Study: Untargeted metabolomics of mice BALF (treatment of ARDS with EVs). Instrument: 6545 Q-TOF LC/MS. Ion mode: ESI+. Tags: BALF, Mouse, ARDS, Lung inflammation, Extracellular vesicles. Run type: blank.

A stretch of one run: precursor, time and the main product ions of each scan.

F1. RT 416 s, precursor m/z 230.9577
(83.021 7) | (84.959 9) | (142.949 12) | (154.924 4) | (171.044 14) | (171.062 22) | (171.112 1) | (180.947 23) | (180.973 11) | (181.007 8) | (186.901 6) | (186.969 1) | (198.909 20) | (198.938 66) | (198.984 100) | (199.034 15) | (205.903 5) | (212.917 17) | (212.944 21) | (213.001 50) | (213.047 1) | (214.920 6) | (230.958 74)

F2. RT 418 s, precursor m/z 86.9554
(54.946 38) | (55.932 67) | (58.958 55) | (59.008 12) | (67.983 30) | (68.980 100) | (77.946 70) | (86.956 72)

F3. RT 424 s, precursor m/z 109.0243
(53.038 38) | (56.991 13) | (59.006 18) | (59.030 5) | (59.088 1) | (62.982 5) | (68.981 22) | (75.004 13) | (76.924 17) | (76.999 100) | (77.043 2) | (79.013 63) | (80.943 6) | (80.965 9) | (81.055 6) | (84.960 41) | (85.966 28) | (88.965 13) | (89.014 17) | (97.942 6) | (109.025 8)

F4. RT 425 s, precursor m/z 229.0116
(56.963 28) | (72.080 60) | (108.043 95) | (109.100 30) | (134.098 100) | (141.022 30) | (150.909 19) | (150.946 61) | (151.990 31) | (152.927 75) | (164.930 24) | (170.926 44) | (178.904 6) | (178.983 93) | (179.022 3) | (180.987 40) | (181.011 53) | (181.094 16) | (182.992 36) | (184.105 19) | (192.937 100) | (192.993 66) | (193.019 11) | (196.930 28) | (196.961 62) | (196.983 79) | (206.914 40) | (210.892 9) | (218.864 47) | (229.009 20)

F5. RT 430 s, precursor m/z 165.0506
(55.935 5) | (56.942 44) | (57.017 3) | (58.064 2) | (68.982 42) | (72.933 2) | (74.950 3) | (75.002 5) | (84.959 8) | (86.953 61) | (87.019 3) | (88.969 100) | (89.969 2) | (90.993 2) | (97.957 4) | (100.932 72) | (101.008 40) | (101.937 3) | (102.009 3) | (103.014 26) | (104.992 3) | (105.065 1) | (114.961 3) | (116.994 6) | (117.029 10) | (120.953 4) | (126.082 4) | (132.904 5) | (132.958 6) | (132.989 2) | (133.025 5) | (134.997 1) | (138.964 3) | (147.003 6) | (147.039 3) | (149.905 2)

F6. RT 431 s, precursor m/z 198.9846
(84.960 100) | (88.954 7) | (94.919 7) | (104.957 3) | (105.008 14) | (106.983 7) | (107.936 3) | (109.035 5) | (110.964 4) | (120.951 6) | (120.988 4) | (123.080 12) | (124.938 10) | (132.939 5) | (133.007 4) | (134.943 11) | (135.018 7) | (137.037 3) | (138.961 6) | (139.005 7) | (147.106 6) | (149.021 9) | (150.964 16) | (151.000 17) | (152.902 6) | (153.032 4) | (157.931 10) | (166.891 5) | (166.905 10) | (166.938 14) | (166.960 8) | (174.916 4) | (180.904 5) | (180.921 6) | (181.012 9) | (182.116 10)

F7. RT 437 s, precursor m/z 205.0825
(58.065 3) | (83.898 1) | (101.009 2) | (108.969 2) | (112.152 1) | (124.962 3) | (127.007 4) | (140.985 4) | (145.087 7) | (154.975 19) | (155.035 1) | (162.124 2) | (164.926 3) | (168.997 6) | (170.990 3) | (172.935 1) | (172.949 1) | (172.985 51) | (173.019 4) | (176.963 1) | (176.990 2) | (180.926 10) | (186.954 2) | (187.002 61) | (188.138 2) | (205.084 100)

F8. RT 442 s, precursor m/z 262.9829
(55.016 15) | (84.959 100) | (85.007 3) | (156.890 63) | (159.014 4) | (163.109 21) | (163.135 2) | (164.067 2) | (170.937 11) | (173.018 3) | (181.918 17) | (181.943 3) | (186.898 26) | (186.939 7) | (187.197 2) | (188.859 12) | (188.949 9) | (188.965 4) | (189.031 2) | (191.117 14) | (194.908 31) | (198.932 10) | (198.975 12) | (212.945 49) | (212.987 9) | (213.979 6) | (214.965 16) | (214.979 7) | (218.920 6) | (219.255 2) | (226.910 21) | (226.959 7) | (230.891 10) | (230.913 2) | (230.954 10) | (242.943 15)

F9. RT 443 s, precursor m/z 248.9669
(84.956 2) | (175.923 15) | (184.980 10) | (189.056 15) | (198.937 39) | (200.857 8) | (203.058 11) | (216.920 22) | (216.986 26) | (216.997 16) | (217.038 31) | (217.052 39) | (217.109 1) | (229.855 2) | (230.896 23) | (230.961 97) | (231.022 14) | (231.053 8) | (231.967 12) | (232.016 3) | (232.891 8) | (239.922 17) | (248.965 100)

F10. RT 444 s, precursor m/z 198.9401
(56.964 7) | (58.943 8) | (67.055 9) | (84.960 100) | (84.994 2) | (88.952 26) | (88.974 2) | (108.977 4) | (116.929 5) | (120.954 2) | (124.939 4) | (124.964 7) | (133.005 4) | (134.944 8) | (134.970 9) | (136.901 5) | (136.979 3) | (137.024 5) | (138.928 6) | (144.979 4) | (145.006 5) | (150.874 1) | (150.963 45) | (151.118 4) | (154.953 9) | (162.948 2) | (166.920 11) | (166.957 24) | (168.971 3) | (169.032 2) | (170.091 2) | (170.989 2) | (177.091 1) | (180.922 8) | (180.975 7) | (181.010 2)

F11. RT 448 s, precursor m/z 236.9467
(172.935 6) | (190.939 13) | (190.986 38) | (191.040 2) | (204.957 29) | (204.977 25) | (205.012 32) | (205.035 35) | (206.870 20) | (206.899 2) | (206.989 2) | (218.977 28) | (219.007 7) | (219.053 14) | (219.229 3) | (220.946 9) | (236.947 100)

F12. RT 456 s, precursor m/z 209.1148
(53.936 12) | (78.043 6) | (84.960 100) | (102.967 8) | (112.989 8) | (118.961 7) | (122.914 19) | (131.906 20) | (132.958 4) | (132.972 4) | (135.923 16) | (138.913 30) | (144.912 12) | (146.980 5) | (147.021 7) | (148.985 12) | (148.999 11) | (156.975 2) | (162.975 20) | (164.105 11) | (164.957 14) | (166.930 17) | (168.915 3) | (170.935 3) | (172.931 10) | (173.008 3) | (173.045 8) | (176.964 41) | (182.921 14) | (186.925 23) | (190.157 4) | (190.899 9) | (190.958 4) | (191.147 20) | (191.948 9) | (209.117 44)

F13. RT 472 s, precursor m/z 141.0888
(79.015 1) | (95.088 1) | (96.927 1) | (108.955 8) | (108.974 4) | (109.023 17) | (109.056 1) | (115.955 4) | (125.882 1) | (141.088 100)

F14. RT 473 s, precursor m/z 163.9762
(85.964 5) | (88.969 6) | (101.940 8) | (113.938 7) | (115.968 4) | (116.985 3) | (117.972 24) | (130.963 10) | (131.952 85) | (132.038 1) | (132.899 3) | (132.958 19) | (133.031 6) | (133.965 5) | (134.148 2) | (134.158 1) | (134.957 4) | (145.986 5) | (146.008 5) | (146.046 8) | (147.100 7) | (149.955 5) | (149.970 11) | (160.937 7) | (163.976 100)

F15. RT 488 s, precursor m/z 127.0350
(58.958 3) | (70.980 8) | (76.999 3) | (79.013 6) | (95.010 14) | (98.935 7) | (99.936 2) | (109.024 30) | (127.034 100)

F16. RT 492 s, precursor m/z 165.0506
(56.942 37) | (57.017 4) | (68.981 24) | (72.936 4) | (73.005 3) | (74.931 2) | (74.951 2) | (84.959 10) | (86.952 38) | (88.968 100) | (92.937 4) | (100.932 75) | (101.008 37) | (102.945 4) | (102.997 2) | (103.014 12) | (104.993 3) | (106.995 2) | (107.048 2) | (115.015 3) | (116.993 7) | (117.029 21) | (118.939 2) | (121.939 2) | (132.903 5) | (132.958 9) | (132.988 6) | (133.024 6) | (135.009 2) | (135.043 2) | (136.977 2) | (142.093 2) | (146.939 4) | (146.957 5) | (147.005 8) | (147.041 2)

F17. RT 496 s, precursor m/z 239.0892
(58.065 60) | (58.085 4) | (84.988 3) | (85.943 9) | (128.965 13) | (144.911 23) | (160.938 70) | (162.939 6) | (164.887 14) | (174.952 8) | (175.122 2) | (175.986 18) | (181.890 38) | (182.164 17) | (182.191 2) | (188.899 17) | (188.927 12) | (192.895 55) | (192.968 38) | (193.028 2) | (193.792 4) | (194.940 9) | (202.964 17) | (203.931 18) | (203.949 5) | (206.911 10) | (206.956 26) | (218.105 31) | (218.136 5) | (220.934 20) | (221.002 1) | (229.172 5) | (239.089 100)

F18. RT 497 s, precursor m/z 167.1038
(58.942 13) | (70.980 4) | (72.986 2) | (73.043 3) | (73.064 2) | (78.947 4) | (84.960 100) | (88.000 2) | (88.953 40) | (90.968 3) | (92.998 2) | (93.013 3) | (95.007 4) | (102.941 6) | (103.005 16) | (103.938 2) | (104.947 2) | (105.010 3) | (106.973 7) | (107.027 9) | (116.955 2) | (120.953 5) | (132.026 2) | (132.942 2) | (134.941 2) | (134.966 3) | (136.943 2) | (136.984 3) | (139.007 2) | (148.928 2) | (148.942 2) | (149.021 2) | (152.951 1) | (153.030 3) | (160.095 2) | (167.101 3)

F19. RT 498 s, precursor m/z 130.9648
(84.960 100) | (86.954 3) | (86.973 8) | (98.980 6) | (102.932 1) | (102.952 5) | (102.996 2) | (103.010 1) | (114.976 7) | (130.964 45)

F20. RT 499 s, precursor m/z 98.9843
(69.033 9) | (70.939 2) | (70.979 100) | (71.017 1) | (80.972 16) | (81.962 5) | (84.969 9) | (88.993 2) | (89.978 18) | (98.983 70)

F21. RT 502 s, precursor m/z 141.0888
(95.008 5) | (96.961 8) | (97.050 2) | (108.961 7) | (109.023 19) | (109.049 1) | (110.939 2) | (112.986 3) | (119.091 6) | (123.005 3) | (125.979 1) | (127.036 3) | (141.088 100)

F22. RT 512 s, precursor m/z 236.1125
(57.034 35) | (84.962 22) | (99.960 16) | (115.991 41) | (116.022 4) | (127.962 13) | (137.917 2) | (145.097 10) | (159.063 3) | (169.941 26) | (169.975 2) | (171.945 22) | (172.931 21) | (172.987 39) | (174.020 49) | (174.066 3) | (174.857 28) | (176.125 16) | (185.997 27) | (186.965 28) | (186.993 4) | (187.914 22) | (189.947 17) | (190.939 54) | (191.015 3) | (192.938 25) | (193.907 12) | (203.078 14) | (204.968 9) | (217.939 100) | (217.991 2) | (233.177 12)

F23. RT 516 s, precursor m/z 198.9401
(60.079 25) | (70.063 8) | (83.048 4) | (84.959 100) | (86.964 11) | (88.953 39) | (91.002 18) | (94.959 12) | (102.943 5) | (116.994 17) | (121.001 18) | (122.968 7) | (124.936 9) | (125.099 9) | (126.126 12) | (129.001 19) | (132.945 7) | (134.939 36) | (135.018 14) | (136.991 11) | (137.151 12) | (138.963 52) | (140.907 4) | (140.988 4) | (148.947 9) | (150.961 59) | (151.003 14) | (152.952 10) | (154.914 13) | (156.100 10) | (166.964 38) | (171.009 4) | (180.911 7) | (180.968 6) | (180.994 9) | (183.999 13)

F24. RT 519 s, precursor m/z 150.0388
(55.933 17) | (84.959 57) | (85.962 19) | (86.956 4) | (87.958 12) | (99.963 5) | (102.018 6) | (102.946 10) | (104.963 16) | (116.986 98) | (117.972 33) | (117.990 100) | (118.046 2) | (118.901 3) | (118.954 1) | (119.949 6) | (119.987 15) | (119.995 13) | (131.962 7) | (132.029 10) | (132.038 12) | (132.958 1) | (150.039 70)

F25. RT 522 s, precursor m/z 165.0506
(55.934 2) | (56.942 46) | (57.019 5) | (68.982 32) | (82.958 2) | (84.959 4) | (86.952 38) | (88.913 4) | (88.968 100) | (88.998 8) | (89.029 1) | (100.932 71) | (101.008 55) | (101.937 2) | (103.014 21) | (103.955 4) | (104.955 1) | (107.939 2) | (114.960 2) | (114.986 2) | (116.929 2) | (116.994 5) | (117.029 16) | (119.005 3) | (120.910 2) | (121.005 2) | (132.901 5) | (132.957 4) | (132.991 3) | (133.022 6) | (135.054 4) | (135.945 4) | (146.934 3) | (146.959 2) | (147.000 4) | (147.041 3)

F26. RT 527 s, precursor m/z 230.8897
(84.959 100) | (84.994 2) | (110.090 2) | (124.936 8) | (128.076 7) | (129.007 17) | (136.967 4) | (140.918 3) | (142.922 12) | (143.031 4) | (150.963 25) | (154.948 18) | (156.136 9) | (156.889 30) | (166.958 25) | (166.993 8) | (168.987 4) | (173.047 2) | (180.975 32) | (181.011 7) | (181.029 2) | (181.974 3) | (182.937 31) | (183.013 5) | (184.063 2) | (185.954 9) | (186.900 9) | (194.169 2) | (198.894 4) | (198.943 22) | (199.059 16) | (200.945 9) | (203.038 4) | (212.942 13) | (213.001 3) | (226.893 5)

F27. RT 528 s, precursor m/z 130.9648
(72.986 3) | (84.959 100) | (85.010 3) | (86.970 5) | (100.961 6) | (101.009 3) | (130.965 35)

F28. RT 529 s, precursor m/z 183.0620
(84.959 17) | (86.964 26) | (88.997 8) | (95.087 21) | (96.013 11) | (100.950 4) | (103.014 31) | (106.953 9) | (108.961 6) | (111.010 3) | (117.026 31) | (118.964 8) | (119.010 13) | (123.016 7) | (130.990 6) | (132.901 13) | (133.023 100) | (134.022 5) | (135.025 12) | (135.041 12) | (136.928 9) | (138.913 6) | (138.972 25) | (142.975 4) | (147.037 17) | (147.083 5) | (150.916 6) | (150.952 7) | (151.031 20) | (151.961 8) | (153.137 6) | (160.955 7) | (164.925 2) | (164.944 5) | (164.964 8) | (172.098 11)

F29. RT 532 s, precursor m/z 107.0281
(59.008 55) | (60.984 16) | (71.032 9) | (75.001 100) | (77.016 22) | (84.959 6) | (88.955 2) | (88.981 2) | (89.019 75) | (89.061 1) | (103.003 1)

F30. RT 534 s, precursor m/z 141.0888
(84.956 1) | (97.969 6) | (101.964 5) | (108.955 11) | (109.025 42) | (110.941 1) | (112.989 3) | (113.022 2) | (114.970 3) | (123.007 6) | (124.986 4) | (141.088 100)

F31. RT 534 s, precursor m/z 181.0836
(84.960 22) | (116.985 100) | (117.971 1) | (121.007 4) | (124.892 1) | (130.965 6) | (134.958 3) | (139.006 3) | (148.956 2) | (148.972 1) | (149.009 97) | (150.001 1) | (150.961 2) | (155.970 3) | (162.948 3) | (162.991 10) | (181.083 35)

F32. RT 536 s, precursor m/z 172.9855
(66.885 4) | (79.050 1) | (83.020 4) | (122.947 3) | (128.943 6) | (134.940 2) | (138.089 8) | (140.956 13) | (141.003 37) | (141.063 2) | (141.956 5) | (142.970 1) | (143.102 2) | (144.962 7) | (153.030 3) | (154.976 42) | (156.114 2) | (159.015 6) | (160.094 2) | (172.985 100)

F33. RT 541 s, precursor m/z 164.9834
(86.961 1) | (88.968 8) | (101.007 11) | (128.967 1) | (131.947 1) | (132.905 4) | (132.958 100) | (133.033 12) | (146.957 1) | (147.010 2) | (147.039 3) | (150.969 1) | (164.984 12)

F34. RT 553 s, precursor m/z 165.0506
(55.001 2) | (55.054 2) | (55.930 4) | (56.942 57) | (57.018 1) | (68.982 33) | (75.004 2) | (75.067 3) | (81.069 1) | (84.959 7) | (86.952 40) | (86.994 1) | (88.968 96) | (89.003 1) | (100.932 100) | (101.009 48) | (101.061 1) | (102.947 2) | (102.970 4) | (103.015 12) | (104.962 2) | (107.013 1) | (116.930 3) | (116.989 4) | (117.030 9) | (118.943 2) | (119.004 1) | (121.002 3) | (128.940 4) | (130.940 1) | (132.902 6) | (133.025 11) | (137.019 3) | (146.957 1) | (147.002 3) | (147.040 8)

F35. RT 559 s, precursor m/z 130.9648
(73.046 13) | (84.043 5) | (84.960 100) | (85.004 2) | (86.973 2) | (87.925 2) | (100.935 15) | (125.972 6)

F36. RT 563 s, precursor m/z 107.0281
(59.007 54) | (59.033 1) | (59.048 1) | (75.002 24) | (75.048 1) | (77.015 20) | (89.016 100)

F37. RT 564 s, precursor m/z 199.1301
(56.966 30) | (57.007 2) | (84.958 59) | (88.952 29) | (93.059 3) | (95.047 17) | (95.063 3) | (104.957 9) | (105.030 13) | (120.955 39) | (124.939 35) | (129.002 20) | (133.003 20) | (135.018 26) | (136.905 22) | (137.038 26) | (138.963 88) | (139.184 4) | (143.915 28) | (145.930 40) | (145.978 2) | (148.948 12) | (150.962 61) | (150.994 4) | (154.950 35) | (155.949 7) | (158.967 22) | (162.934 6) | (163.045 17) | (166.950 22) | (167.047 27) | (177.123 39) | (177.167 3) | (177.184 2) | (181.006 5) | (199.130 100)

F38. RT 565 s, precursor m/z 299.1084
(72.086 6) | (107.081 5) | (127.036 26) | (177.023 16) | (187.859 7) | (195.061 32) | (196.080 2) | (199.106 8) | (208.972 17) | (213.073 79) | (213.144 2) | (214.078 4) | (216.919 8) | (216.940 4) | (226.884 7) | (230.903 8) | (232.869 4) | (234.899 10) | (234.955 11) | (234.971 8) | (239.154 7) | (241.103 9) | (241.910 20) | (242.955 12) | (248.908 2) | (248.966 6) | (249.785 2) | (253.870 9) | (259.312 7) | (260.117 9) | (262.949 4) | (263.880 4) | (267.895 18) | (267.930 2) | (280.909 22) | (299.108 100)

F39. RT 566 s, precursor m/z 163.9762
(56.966 2) | (84.957 7) | (85.944 3) | (86.973 1) | (87.968 7) | (88.967 5) | (101.938 18) | (101.972 1) | (103.953 4) | (113.941 5) | (115.970 11) | (117.991 1) | (129.090 4) | (131.956 71) | (132.021 1) | (132.958 7) | (133.034 10) | (133.154 3) | (133.965 10) | (134.965 4) | (146.041 7) | (146.064 1) | (147.005 3) | (148.014 12) | (149.962 4) | (150.929 3) | (154.952 11) | (163.977 100)

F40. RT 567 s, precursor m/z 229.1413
(118.954 4) | (122.974 3) | (171.063 6) | (181.921 3) | (186.084 3) | (187.935 3) | (195.946 6) | (196.916 5) | (196.952 9) | (196.976 8) | (197.010 1) | (197.082 4) | (197.795 1) | (204.955 3) | (211.002 23) | (213.926 4) | (213.949 1) | (229.140 100)
